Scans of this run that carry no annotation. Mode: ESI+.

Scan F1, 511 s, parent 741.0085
ProductMz	RelativeIntensity %
81.0355	13.4
87.0488	12.9
99.0849	22.0
103.0435	25.7
108.0923	16.0
115.0804	31.7
117.0958	91.7
147.0692	14.4
157.1076	38.7
157.1259	41.1
172.0939	12.1
175.1360	100.0
186.1297	34.1
205.1108	30.6
215.1482	15.5
233.1788	52.5
244.1710	12.2
291.2204	18.4
313.2021	21.6
331.2126	17.9
361.1855	28.8
389.2512	42.4
419.2261	25.4
447.2943	39.2
448.2921	13.9
477.2685	21.9
505.3394	27.8
535.3120	26.4
563.3764	12.3
593.3510	28.1
594.3595	13.8
651.3951	26.8
652.3938	13.0
709.4349	22.7
737.4775	31.9
737.9923	17.1

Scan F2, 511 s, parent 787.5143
ProductMz	RelativeIntensity %
81.0369	1.2
87.0494	3.0
99.0846	2.5
103.0437	2.8
115.0808	2.5
117.0958	11.5
133.0897	1.4
157.1077	3.4
157.1276	3.5
158.0770	2.1
175.1372	8.7
177.1183	1.9
186.1281	3.8
215.1524	1.5
233.1769	4.9
255.1614	1.4
291.2138	1.8
313.2034	3.4
331.2093	2.3
369.3622	2.4
371.2457	1.8
389.2549	2.7
447.2959	3.8
449.2351	1.4
450.2396	1.3
505.3380	2.8
507.2759	2.6
563.3766	3.0
565.3186	2.3
621.4138	2.0
623.3673	3.5
681.4094	4.4
682.4064	1.4
739.4461	3.6
785.5330	1.4
787.5134	100.0

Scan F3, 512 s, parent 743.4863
ProductMz	RelativeIntensity %
81.0374	1.1
87.0502	1.9
99.0853	2.1
103.0436	2.3
115.0791	1.2
117.0952	6.4
147.0680	1.1
157.1078	2.0
157.1253	2.9
172.0930	1.1
175.1362	4.6
186.1281	3.0
205.1096	1.6
233.1795	3.5
255.1594	1.2
313.1990	1.7
331.2147	1.9
361.1862	1.9
371.2411	1.2
389.2540	4.4
419.2277	2.4
447.2932	2.8
477.2688	2.1
505.3357	2.2
535.3080	2.5
536.3141	1.1
563.3769	1.3
593.3473	1.8
621.4167	1.2
651.3900	3.3
652.3959	1.0
709.4400	3.4
710.4336	1.3
714.4846	1.1
737.5047	1.1
743.4869	100.0

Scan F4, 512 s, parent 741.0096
ProductMz	RelativeIntensity %
87.0486	16.5
99.0853	28.8
103.0429	18.9
108.0905	19.9
115.0811	22.0
117.0954	100.0
137.1103	12.1
157.1095	21.8
157.1263	37.9
175.1366	73.2
186.1281	32.6
205.1113	18.0
215.1492	12.1
233.1779	44.1
234.1832	13.6
291.2173	15.6
313.2000	19.7
331.2136	12.0
361.1910	17.3
389.2505	30.5
419.2279	32.2
429.2813	11.9
438.2884	13.0
447.2920	30.5
448.2920	14.1
467.3183	12.6
477.2663	22.8
505.3362	28.7
535.3074	20.3
563.3770	17.8
593.3488	28.0
651.3930	26.6
709.4371	29.7
710.4351	13.6
737.4924	27.0

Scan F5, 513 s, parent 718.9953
ProductMz	RelativeIntensity %
87.0487	12.1
99.0855	38.1
103.0446	42.2
108.0908	18.8
115.0797	22.0
117.0955	91.0
131.0750	12.7
157.1094	20.3
157.1256	30.0
161.0860	13.7
175.1358	100.0
179.1010	18.6
186.1266	42.9
215.1457	15.4
233.1770	52.5
255.1617	14.1
308.2980	18.1
313.2036	35.6
331.2113	19.9
371.2409	17.6
375.2030	35.7
389.2523	34.3
429.2814	13.3
433.2439	43.8
447.2937	36.8
491.2816	45.7
505.3345	19.1
549.3268	30.3
563.3726	27.8
607.3666	40.2
621.4106	11.6
665.4006	33.2
666.4120	16.0
692.4719	18.9
715.4618	27.9
715.9727	18.7

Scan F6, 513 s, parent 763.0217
ProductMz	RelativeIntensity %
87.0497	21.7
99.0860	24.0
103.0441	33.5
108.0865	10.0
115.0769	20.7
117.0954	68.5
157.1276	17.6
163.1027	10.4
175.1350	67.6
186.1267	25.2
191.0929	10.5
215.1502	11.3
233.1767	36.2
244.1694	12.4
255.1606	9.8
273.1902	10.0
313.2052	17.1
347.1669	16.5
389.2551	30.8
405.2110	15.3
447.2904	25.2
505.3311	15.6
521.3024	15.7
563.3740	12.4
579.3380	23.0
621.4224	9.6
637.3785	26.0
638.3799	10.1
695.4241	33.8
732.4698	12.2
753.4537	36.6
759.0127	22.5
759.5112	100.0
760.0143	41.6
760.5081	21.5
761.4922	10.2

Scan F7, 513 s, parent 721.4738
ProductMz	RelativeIntensity %
87.0486	1.2
89.0647	0.8
99.0851	1.6
103.0433	2.1
115.0800	1.5
117.0953	5.8
157.1085	1.9
157.1265	2.3
161.0841	0.8
175.1370	4.0
177.1181	0.8
186.1291	2.2
215.1481	1.2
233.1775	2.1
313.1992	1.4
331.2132	1.7
371.2403	1.4
375.2012	2.7
389.2516	3.1
433.2414	3.9
447.2936	1.9
491.2837	2.2
492.2875	1.0
505.3360	1.8
549.3239	2.3
563.3801	1.4
607.3629	2.8
608.3670	1.1
619.4006	0.8
621.4172	0.8
665.4080	2.8
666.4084	0.9
692.4752	1.0
692.9727	0.9
718.4531	0.9
721.4730	100.0

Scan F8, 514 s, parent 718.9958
ProductMz	RelativeIntensity %
81.0367	15.0
87.0493	16.7
99.0849	27.1
103.0439	41.8
108.0888	30.8
115.0803	30.8
117.0953	100.0
157.1079	33.8
157.1246	33.8
161.0837	12.7
175.1376	63.9
176.1420	11.7
186.1275	38.4
233.1776	30.2
255.1559	12.9
291.2177	20.9
313.2017	21.1
331.2101	24.1
371.2411	13.9
375.1992	37.5
389.2526	51.1
433.2422	39.8
447.2928	21.6
491.2804	29.5
505.3336	25.1
549.3238	50.9
563.3726	11.6
607.3661	31.8
608.3698	14.1
621.4192	13.4
665.4022	27.0
666.4142	19.0
679.4586	12.4
692.4694	15.8
692.9686	14.7
715.4807	25.0

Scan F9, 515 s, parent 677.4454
ProductMz	RelativeIntensity %
87.0492	2.9
103.0805	3.1
117.0953	9.1
131.0738	6.7
157.1268	4.1
173.1210	2.3
175.1376	9.2
215.1501	2.7
313.1977	3.2
371.2463	2.7
389.2491	5.8
403.2298	5.4
447.2942	9.1
461.2775	4.0
505.3300	3.2
519.3140	2.5
535.3364	2.3
563.3740	2.5
593.3859	2.3
620.0758	4.4
620.4117	2.8
623.4348	2.4
635.3998	4.9
641.4362	28.9
641.9396	21.1
642.4401	9.5
642.9400	3.9
661.4611	2.3
674.0984	10.6
674.4326	15.8
674.7690	9.6
675.0930	9.7
675.4401	8.1
675.4806	8.2
675.7531	2.3
677.4441	100.0

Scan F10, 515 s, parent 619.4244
ProductMz	RelativeIntensity %
87.0492	32.7
89.0656	42.5
99.0853	22.7
115.0814	24.6
117.0961	100.0
133.0902	49.4
157.1054	21.8
175.1385	65.1
177.1196	22.7
331.2154	45.3
368.2215	19.8
389.2525	64.2
433.2425	27.2
447.2913	48.1
481.2635	38.1
505.3370	56.2
513.3192	34.7
539.3125	20.9
542.3386	21.8
563.3851	35.1
571.3499	32.3
597.3482	55.5
607.4025	19.4
616.0588	27.5
616.4001	37.0
617.4266	26.6
617.4687	23.3

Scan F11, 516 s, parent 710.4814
ProductMz	RelativeIntensity %
87.0487	27.3
89.0658	20.8
99.0848	14.9
103.0427	26.7
115.0788	30.9
117.0958	100.0
133.0904	37.7
144.0814	15.8
147.1059	14.5
161.0842	21.5
166.0979	15.4
175.1368	78.3
186.1283	18.1
233.1785	15.4
357.1978	21.3
375.2019	33.7
389.2529	25.1
433.2466	37.7
447.2931	13.9
491.2873	22.7
505.3316	15.8
549.3275	30.8
565.3565	13.4
607.3666	27.7
608.3670	14.3
649.7632	17.5
665.4114	28.7
683.4183	14.4
706.9567	23.3
707.2277	22.5
707.4725	71.5
707.9739	58.0
708.4539	32.3
708.4796	35.1
708.7932	14.5
708.9658	20.8

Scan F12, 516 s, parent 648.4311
ProductMz	RelativeIntensity %
99.0869	5.4
115.0803	3.9
117.0946	10.2
131.0745	4.7
157.1291	4.3
175.1362	7.3
233.1779	3.1
255.1608	4.0
291.2162	3.6
313.2000	5.1
331.2135	4.1
333.2437	3.2
337.2409	9.9
367.2464	3.9
389.2522	10.0
403.2315	3.2
447.2946	9.6
461.2727	3.7
505.3375	5.6
563.3762	5.6
590.7238	3.4
612.4134	21.7
612.9174	26.6
613.4190	10.1
621.4123	3.1
627.3539	3.2
645.0867	8.2
645.4283	6.8
645.4724	22.0
645.7332	7.6
646.0737	4.3
646.3908	3.6
646.4789	8.4
648.4281	100.0

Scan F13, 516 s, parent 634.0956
ProductMz	RelativeIntensity %
87.0497	16.3
99.0842	25.3
115.0796	25.5
117.0952	100.0
133.0885	14.5
157.1266	17.7
175.1374	67.8
233.1786	37.6
313.1998	35.1
331.2119	33.0
389.2522	60.5
390.2535	31.6
445.2788	21.8
447.2944	84.9
448.2929	21.1
448.7689	16.7
505.3383	56.1
506.3403	26.1
525.2845	15.1
545.3672	15.6
563.3757	51.4
564.3799	19.2
583.3360	15.3
593.3783	25.7
621.4130	34.6
630.7444	17.4
631.0690	20.7
631.3851	21.9
631.4476	21.2
632.4397	15.4

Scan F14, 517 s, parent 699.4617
ProductMz	RelativeIntensity %
81.0359	1.5
87.0498	1.6
99.0845	1.3
115.0806	2.0
117.0582	2.0
117.0957	5.9
133.0908	1.4
157.1070	2.5
157.1268	2.0
175.1375	4.0
186.1124	1.2
186.1278	1.8
233.1782	2.1
313.2008	1.9
331.2036	1.2
371.2427	1.4
389.2195	2.3
389.2531	4.2
447.2640	2.7
447.2913	2.7
448.2974	1.2
505.2973	2.5
505.3362	1.1
506.3141	1.1
563.3422	2.3
621.3798	3.0
639.4227	1.0
639.7684	1.0
670.4595	2.7
670.9556	1.7
671.4626	1.6
679.4207	2.5
680.4332	1.3
697.0881	1.7
697.4310	1.8
699.4619	100.0

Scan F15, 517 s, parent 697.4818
ProductMz	RelativeIntensity %
89.0659	25.3
99.0854	40.2
115.0801	25.7
117.0593	40.2
117.0959	100.0
133.0896	31.3
144.0831	12.8
157.1064	31.6
157.1269	34.3
175.1007	12.0
175.1363	91.0
177.1160	25.3
215.1692	14.3
233.1799	42.1
291.2210	12.3
313.2026	19.7
331.1765	16.4
331.2128	18.3
371.2408	24.0
389.2496	53.4
447.2574	42.8
447.2936	34.2
505.3023	44.3
563.3361	32.7
621.3837	41.1
622.4168	11.8
639.4145	12.0
639.7582	12.3
670.4556	39.5
670.9559	24.7
679.4272	33.2
693.9653	17.8
694.4426	14.1
695.4437	13.4

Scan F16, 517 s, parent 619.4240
ProductMz	RelativeIntensity %
87.0491	24.8
89.0642	30.6
99.0865	34.6
117.0966	100.0
133.0895	72.8
157.1245	38.3
175.1374	61.0
233.1779	32.4
313.2029	52.6
319.2227	23.3
331.2098	46.4
369.3566	28.0
371.2429	46.2
389.2520	85.8
447.2977	72.7
455.2741	26.9
481.2698	35.7
484.2900	26.4
505.3409	49.2
513.3199	23.1
513.8229	43.9
539.3066	45.0
545.3655	25.7
563.3773	36.4
571.3560	25.1
597.3461	63.7
598.3539	25.9
616.3904	23.5
617.4321	25.7

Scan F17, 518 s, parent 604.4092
ProductMz	RelativeIntensity %
87.0503	28.9
89.0665	29.8
99.0857	26.5
117.0960	70.7
133.0912	60.5
144.0822	21.8
157.1078	24.8
157.1260	44.9
166.0954	25.3
175.1369	71.6
285.2622	24.8
313.2020	29.1
331.2073	34.6
369.3515	100.0
370.3547	22.7
375.2267	24.4
389.2513	99.9
429.2849	22.7
437.2344	26.3
447.2908	65.5
448.2975	27.1
462.2789	26.6
491.3110	24.5
505.3357	59.0
520.3300	25.1
520.8345	22.2
549.3546	26.3
553.3230	25.0
563.3790	29.8
601.3909	51.3
601.6973	22.8

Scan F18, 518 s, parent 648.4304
ProductMz	RelativeIntensity %
81.0341	2.8
89.0660	4.7
115.0804	4.1
117.0954	16.2
133.0887	4.2
175.1356	9.4
233.1754	3.1
255.1572	2.7
313.2015	3.3
337.2384	5.5
389.2556	6.1
403.2287	3.3
404.2441	3.6
447.2933	6.1
448.2976	3.1
505.3352	5.2
506.3408	2.8
563.3784	5.3
577.3653	4.7
590.7342	3.9
591.0616	3.7
607.4048	2.9
612.4189	30.8
612.9221	22.8
613.4166	10.6
613.9167	2.6
621.4163	3.2
644.7520	5.0
645.0792	20.6
645.4142	25.1
645.4706	14.7
645.7393	6.6
646.0680	6.2
646.4103	2.9
646.4648	5.0
648.4259	100.0

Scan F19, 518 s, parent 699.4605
ProductMz	RelativeIntensity %
81.0358	0.8
87.0481	1.0
99.0862	1.8
115.0804	1.2
117.0596	1.7
117.0954	5.1
133.0916	1.1
157.1071	1.5
157.1243	1.5
175.0993	1.1
175.1363	5.8
186.1282	1.3
215.1497	1.0
233.1800	1.1
255.1586	0.8
313.2000	1.8
331.1775	1.8
331.2099	1.6
371.2410	1.1
389.2199	2.2
389.2506	3.5
390.2547	0.9
447.2553	2.0
447.2903	3.1
505.2986	2.9
563.3423	2.7
564.3697	1.1
621.3815	2.4
622.3851	0.8
670.4610	2.0
670.9587	1.9
671.4656	0.8
679.4254	2.1
680.4214	0.9
697.0803	0.7
699.4601	100.0

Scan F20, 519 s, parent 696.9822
ProductMz	RelativeIntensity %
87.0514	10.1
99.0837	17.7
108.0907	14.7
115.0791	20.7
117.0597	28.6
117.0954	100.0
133.0910	16.0
157.1099	14.0
157.1265	25.3
166.1340	8.9
175.1364	61.7
177.1144	10.4
186.1248	14.5
215.1481	14.1
233.1787	31.6
255.1552	10.4
291.2209	13.5
313.1994	18.2
331.2085	17.1
371.2412	11.5
389.2158	28.6
389.2515	32.5
390.2530	9.6
447.2556	31.3
447.2932	29.9
505.2958	29.0
506.3019	9.6
563.3405	29.2
564.3512	9.4
621.3872	20.0
622.3896	9.3
670.4554	28.8
670.9595	32.5
679.4255	29.5
693.4692	27.0
693.9787	13.3

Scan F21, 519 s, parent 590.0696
ProductMz	RelativeIntensity %
117.0957	78.2
133.0905	40.7
157.1280	25.8
175.1367	56.1
177.1160	19.8
233.1789	19.9
255.1615	20.2
313.2005	26.0
331.2127	42.5
371.2432	34.4
389.2517	100.0
393.2110	40.9
411.2478	22.4
429.2811	22.2
440.2709	27.1
445.2813	20.4
447.2937	81.2
448.2925	25.4
451.2577	18.5
469.2865	30.1
498.3135	20.6
505.3344	42.4
509.2958	32.2
527.3310	18.7
545.3726	18.7
556.3498	21.1
563.3795	34.7
567.3386	43.8
587.0416	31.1
587.5452	30.7

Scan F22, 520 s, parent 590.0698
ProductMz	RelativeIntensity %
87.0483	23.8
89.0673	25.9
99.0851	46.5
115.0811	26.0
117.0963	65.7
133.0927	42.2
157.1272	42.2
175.1355	66.4
177.1143	29.7
233.1773	36.6
255.1626	28.2
313.1972	39.7
331.2163	44.1
371.2418	44.6
382.2288	26.2
389.2513	75.0
390.2568	31.9
393.2132	57.1
411.2527	33.4
440.2637	36.0
447.2962	100.0
448.3026	32.8
451.2554	29.2
469.2954	22.8
498.3103	26.2
499.3222	26.7
505.3324	60.4
506.3426	25.5
509.2946	24.0
556.3502	30.6
563.3757	37.2
567.3303	50.8
586.7057	25.5
588.5517	28.4

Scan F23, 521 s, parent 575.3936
ProductMz	RelativeIntensity %
89.0660	22.6
103.0451	20.7
115.0805	28.6
117.0948	69.6
133.0897	18.4
144.0807	19.7
175.1369	51.9
177.1146	40.5
313.2007	33.9
331.2079	41.5
349.1847	36.6
363.1686	25.6
371.2434	30.4
389.2499	100.0
407.2200	25.2
429.2845	29.9
447.2918	72.4
448.2969	37.5
505.3309	68.4
505.8205	24.4
523.3199	22.6
545.3672	20.6
563.3747	31.6
572.3681	24.9

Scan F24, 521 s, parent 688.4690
ProductMz	RelativeIntensity %
99.0849	41.8
108.0898	26.5
117.0586	20.2
117.0955	68.5
133.0911	18.9
157.1245	24.7
175.0996	21.8
175.1365	56.0
186.1261	21.3
233.1790	24.7
255.1557	14.7
313.2007	13.4
331.1685	13.0
331.2126	22.2
389.2203	26.3
389.2534	32.5
390.2177	14.4
447.2581	36.3
447.2944	30.0
505.2983	18.9
506.3443	12.3
549.3588	19.8
563.3663	28.5
621.3875	24.2
629.7641	13.9
669.4384	22.3
669.7809	14.4
679.4395	13.6
680.4315	13.3
684.4430	15.8
684.7795	70.4
684.9485	22.8
685.1116	98.8
685.4553	100.0
685.7741	26.4
685.9707	20.0

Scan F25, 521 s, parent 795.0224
ProductMz	RelativeIntensity %
87.0486	1.8
99.0849	2.1
103.0443	2.3
115.0801	2.5
117.0952	7.0
157.1091	4.2
175.1369	6.1
186.1274	3.5
233.1771	3.9
255.1601	1.7
313.1994	2.1
331.2138	1.7
347.1706	1.7
371.2413	2.0
389.2516	4.0
405.2113	2.1
447.2911	5.0
448.3027	1.5
463.2528	2.6
505.3373	3.7
521.2943	2.4
522.3040	1.2
563.3735	1.7
579.3371	3.4
637.3748	2.9
679.4589	1.3
695.4208	3.2
696.4172	1.4
753.4626	4.0
754.4713	1.6
791.5099	1.8
791.8423	2.1
792.1857	1.5
792.5497	1.3
793.4925	1.9
795.0228	100.0

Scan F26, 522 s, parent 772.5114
ProductMz	RelativeIntensity %
87.0497	1.4
99.0858	1.8
103.0437	2.0
108.0921	1.3
115.0800	1.9
117.0955	8.2
147.0678	1.1
157.1104	2.1
157.1255	2.7
175.1363	5.5
177.1167	1.0
186.1287	3.6
205.1132	1.4
233.1788	2.6
313.2007	1.5
331.2109	1.5
361.1845	2.0
371.2403	1.0
389.2535	3.9
419.2258	1.9
447.2943	4.3
477.2684	1.8
505.3375	2.5
535.3133	2.3
563.3804	1.9
593.3507	3.6
594.3532	1.4
621.4200	1.1
651.3930	3.4
652.3917	1.0
679.4571	0.9
709.4355	3.1
710.4448	1.2
767.4783	3.1
768.4810	1.4
772.5087	100.0

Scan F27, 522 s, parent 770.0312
ProductMz	RelativeIntensity %
87.0494	17.5
99.0852	30.3
103.0442	47.5
108.0905	20.9
115.0791	26.9
117.0963	100.0
133.0895	14.6
137.1110	14.6
157.1087	35.1
157.1265	40.7
175.1372	95.3
186.1285	47.9
205.1098	20.6
215.1519	14.7
233.1783	38.5
291.2193	14.4
313.2030	22.7
331.2132	15.6
361.1865	21.5
389.2554	38.1
419.2253	25.7
447.2922	44.4
477.2699	28.6
487.3232	15.1
505.3354	33.4
506.3436	16.6
535.3117	34.6
563.3755	14.9
593.3524	33.3
651.3936	35.3
679.4614	19.5
709.4364	46.8
766.5097	25.6
767.0239	17.3
767.4764	48.6
768.4789	19.6

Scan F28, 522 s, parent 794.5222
ProductMz	RelativeIntensity %
87.0504	1.2
99.0851	3.0
103.0437	2.1
115.0810	1.6
117.0956	5.3
157.1081	4.2
157.1272	3.3
175.1364	6.2
186.1284	4.3
215.1497	1.4
233.1793	2.7
244.1695	1.2
313.1962	1.7
331.2099	1.6
347.1693	1.5
371.2482	1.6
389.2537	4.6
405.2161	2.1
447.2980	3.6
463.2557	2.9
505.3354	3.7
506.3384	1.2
521.2905	1.9
563.3788	2.5
579.3359	2.4
621.4188	1.7
637.3775	3.7
695.4171	3.6
696.4166	1.7
737.5006	1.1
753.4592	3.6
754.4633	1.3
791.5079	1.3
791.8440	2.0
792.5227	1.6
794.5225	100.0

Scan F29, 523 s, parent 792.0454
ProductMz	RelativeIntensity %
81.0353	16.8
87.0490	22.7
99.0857	28.9
103.0439	26.7
115.0797	23.6
117.0961	89.6
133.0906	21.1
157.1087	27.1
157.1266	47.5
163.1023	16.8
165.0857	18.2
175.1366	71.5
186.1276	50.0
215.1481	25.0
233.1779	60.0
291.2201	21.9
313.2002	20.1
331.2136	18.3
347.1735	22.3
371.2422	19.2
389.2549	51.1
405.2108	24.4
447.2939	37.7
463.2561	23.1
505.3349	37.6
521.2980	17.5
563.3743	22.9
579.3420	26.6
637.3776	29.6
679.4656	22.8
695.4194	29.9
753.4587	38.6
788.0333	32.3
788.5339	100.0
789.0357	29.2
789.5392	16.6

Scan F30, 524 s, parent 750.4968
ProductMz	RelativeIntensity %
87.0483	1.0
99.0858	1.7
103.0435	2.5
117.0958	5.3
157.1077	2.7
157.1248	1.8
161.0868	1.5
175.1370	3.9
179.1031	1.1
186.1269	2.7
215.1485	1.6
233.1776	2.2
313.2017	2.1
331.2123	1.9
371.2453	1.0
375.2006	1.8
389.2521	3.6
433.2427	3.0
447.2938	2.9
448.2999	1.0
491.2862	2.4
492.2846	1.0
505.3354	2.2
549.3253	2.7
563.3788	1.1
607.3691	2.8
665.4051	2.4
666.4095	1.0
723.4493	3.1
724.4531	1.2
747.4872	6.7
747.8206	7.6
748.1537	5.9
748.4920	2.8
748.8181	1.4
750.4944	100.0

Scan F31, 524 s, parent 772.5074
ProductMz	RelativeIntensity %
87.0499	2.3
99.0841	2.1
103.0439	1.9
115.0803	2.7
117.0961	6.8
157.1072	2.5
157.1270	3.5
172.0948	1.2
175.1357	6.7
177.1236	1.1
186.1284	3.0
205.1099	1.1
215.1467	1.2
233.1781	2.9
313.2027	1.9
331.2117	1.3
361.1851	2.6
389.2533	4.4
419.2215	2.4
445.2792	1.2
447.2924	3.8
448.2960	1.1
477.2682	1.7
505.3339	2.6
535.3127	3.1
563.3779	1.2
593.3514	2.5
651.3929	2.9
652.3983	1.2
709.4314	2.9
710.4401	1.2
737.5096	1.1
767.4772	1.9
768.4772	1.8
769.4803	1.2
772.5082	100.0

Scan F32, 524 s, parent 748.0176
ProductMz	RelativeIntensity %
87.0483	17.9
99.0855	36.5
103.0436	23.6
108.0900	19.3
115.0802	34.9
117.0953	100.0
133.0912	20.5
157.1096	24.7
157.1257	43.3
161.0849	26.0
175.1369	87.8
179.1009	24.5
186.1276	33.0
215.1488	20.6
233.1783	56.0
313.2018	24.8
331.2152	28.0
375.2041	20.2
389.2506	43.0
433.2429	23.9
447.2957	45.8
491.2870	36.1
505.3387	30.7
549.3273	30.9
563.3779	25.9
607.3655	40.1
665.4092	39.9
666.4174	20.5
723.4484	32.2
724.4572	19.7
744.4918	26.5
744.8496	73.8
745.1826	87.0
745.5169	70.4
745.8498	34.1
746.1820	18.4

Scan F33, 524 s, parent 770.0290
ProductMz	RelativeIntensity %
99.0857	30.4
103.0441	32.9
108.0910	17.5
115.0806	37.3
117.0959	100.0
147.0681	14.3
157.1067	21.2
157.1258	45.8
175.1367	97.8
186.1262	22.1
205.1123	18.3
233.1768	41.4
291.2171	17.7
313.2002	29.5
331.2173	15.0
361.1830	26.2
389.2537	36.6
390.2606	14.5
419.2304	20.8
447.2967	36.3
448.3011	16.1
477.2681	28.8
505.3365	29.9
535.3123	28.8
536.3163	14.1
563.3767	38.8
593.3549	32.9
651.3976	39.2
652.4044	15.8
709.4336	41.6
710.4427	15.6
766.0178	17.8
766.5156	69.9
767.0178	36.8
767.4831	37.9
768.4852	22.9

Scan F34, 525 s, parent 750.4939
ProductMz	RelativeIntensity %
81.0361	1.0
99.0854	1.9
103.0429	1.7
115.0812	1.9
117.0958	6.6
157.1085	2.4
161.0859	1.6
175.1368	4.4
179.1044	1.1
186.1272	3.1
215.1492	1.4
233.1801	2.1
313.2012	1.7
331.2104	1.6
371.2405	1.6
375.2006	2.0
389.2538	3.6
433.2444	2.5
434.2404	1.0
447.2946	4.0
491.2820	2.5
505.3372	2.5
506.3397	0.9
549.3258	2.8
563.3799	1.7
607.3692	3.0
621.4200	1.0
665.4112	2.1
666.4045	1.2
679.4601	1.0
723.4515	3.7
747.4865	7.3
747.8217	6.4
748.1542	4.7
748.4913	3.2
750.4954	100.0

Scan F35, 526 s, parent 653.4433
ProductMz	RelativeIntensity %
87.0504	29.1
89.0657	39.1
99.0851	28.8
115.0804	37.6
117.0947	100.0
133.0896	61.1
157.1261	23.0
175.1373	77.4
177.1167	30.8
233.1721	29.7
291.2179	24.9
331.2060	31.2
389.2555	62.4
419.2451	21.7
447.2885	60.9
505.3334	60.0
506.3416	22.1
525.2866	47.6
535.3344	43.6
549.3705	20.6
563.3748	46.1
583.3339	32.3
593.3738	25.3
596.0767	26.7
621.4244	22.1
622.3866	20.9
641.3738	37.4
650.0872	40.3
650.4214	24.4
650.7481	24.1
651.4161	22.6

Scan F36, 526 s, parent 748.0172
ProductMz	RelativeIntensity %
99.0846	24.8
103.0437	28.9
108.0927	10.8
115.0792	19.8
117.0954	100.0
133.0894	16.3
157.1072	25.2
157.1258	32.1
175.1359	64.7
186.1272	23.6
233.1770	27.5
291.2194	14.2
313.2014	14.7
331.2138	13.0
371.2405	10.7
375.2045	18.6
389.2516	39.6
433.2453	31.1
447.2957	32.7
448.3006	12.6
491.2843	23.9
492.2944	10.8
505.3352	28.8
549.3297	21.3
563.3779	16.6
607.3646	23.9
665.4108	21.9
721.4920	13.0
723.4514	26.8
744.5051	28.7
744.8461	64.1
744.9982	17.8
745.1819	88.8
745.5136	63.8
745.8448	18.1
746.1810	11.6

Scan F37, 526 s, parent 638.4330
ProductMz	RelativeIntensity %
99.0848	36.7
115.0796	31.9
117.0954	100.0
133.0910	64.3
144.0803	28.5
157.1130	26.0
157.1234	33.3
175.1367	52.3
177.1160	41.4
233.1768	25.3
313.1995	43.9
331.2112	34.2
339.1963	29.1
389.2525	80.6
447.2941	84.3
455.2818	28.1
481.2617	39.4
505.3327	52.9
539.3091	41.7
563.3733	55.2
571.3536	24.4
597.3517	34.1
621.4182	51.6
635.4127	27.3
635.7355	25.4

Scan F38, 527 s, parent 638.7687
ProductMz	RelativeIntensity %
87.0493	27.1
89.0653	30.5
99.0844	30.9
115.0809	27.1
117.0962	100.0
133.0903	52.5
157.1215	31.5
175.1374	63.0
177.1166	52.6
186.1289	27.1
233.1763	34.7
313.2003	32.0
331.2150	40.3
371.2403	28.5
389.2570	65.1
445.2795	29.5
447.2916	95.3
455.7748	37.1
481.2719	29.5
505.3377	76.2
539.3017	48.8
542.3391	27.5
563.3773	49.3
597.3484	35.8
621.4084	36.4
635.3984	39.4
636.1600	25.6
636.4036	23.6

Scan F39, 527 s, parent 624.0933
ProductMz	RelativeIntensity %
87.0498	40.3
89.0664	34.7
99.0860	55.0
117.0954	98.5
133.0921	22.8
144.0811	34.3
175.1362	56.5
177.1162	42.1
233.1780	37.9
313.2017	25.4
331.2112	33.8
371.2433	27.9
389.2546	100.0
404.2448	22.8
447.2963	59.3
491.3096	29.2
495.2762	36.8
505.3329	55.7
520.3321	27.4
549.3567	25.2
553.3248	26.4
563.3822	53.1
578.3658	24.8
611.3594	36.8
620.7314	42.3
621.0674	41.4
621.4158	68.4
622.0292	73.3

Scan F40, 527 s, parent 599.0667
ProductMz	RelativeIntensity %
87.0481	13.1
99.0862	16.1
103.0427	10.9
115.0810	6.7
117.0949	24.0
133.0928	8.9
157.1060	7.6
157.1252	6.5
175.1387	20.2
233.1795	9.2
255.1617	6.5
313.2015	18.9
331.2120	13.9
363.1653	9.0
389.2560	28.3
421.2009	10.2
425.2390	8.3
447.2963	25.6
448.3010	11.1
454.2614	10.9
479.2439	8.3
483.2868	8.6
505.3397	11.8
506.3380	6.6
507.3223	7.9
563.3706	14.5
595.3403	8.8
596.0596	89.7
596.3936	100.0
596.7281	54.3
597.0664	28.2
597.3990	9.0

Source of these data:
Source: Mus musculus
MS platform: impact
Study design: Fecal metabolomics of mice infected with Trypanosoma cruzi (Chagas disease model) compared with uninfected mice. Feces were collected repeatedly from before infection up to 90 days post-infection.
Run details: latitude and longitude as deposited: 32.84 N, 117.26 W; health: healthy; method: LC-MS C18 positive ESI, maXis Impact; infection phase: post; extract: 50% methanol; material: feces; treatment: uninfected control; time: day 90 post-infection
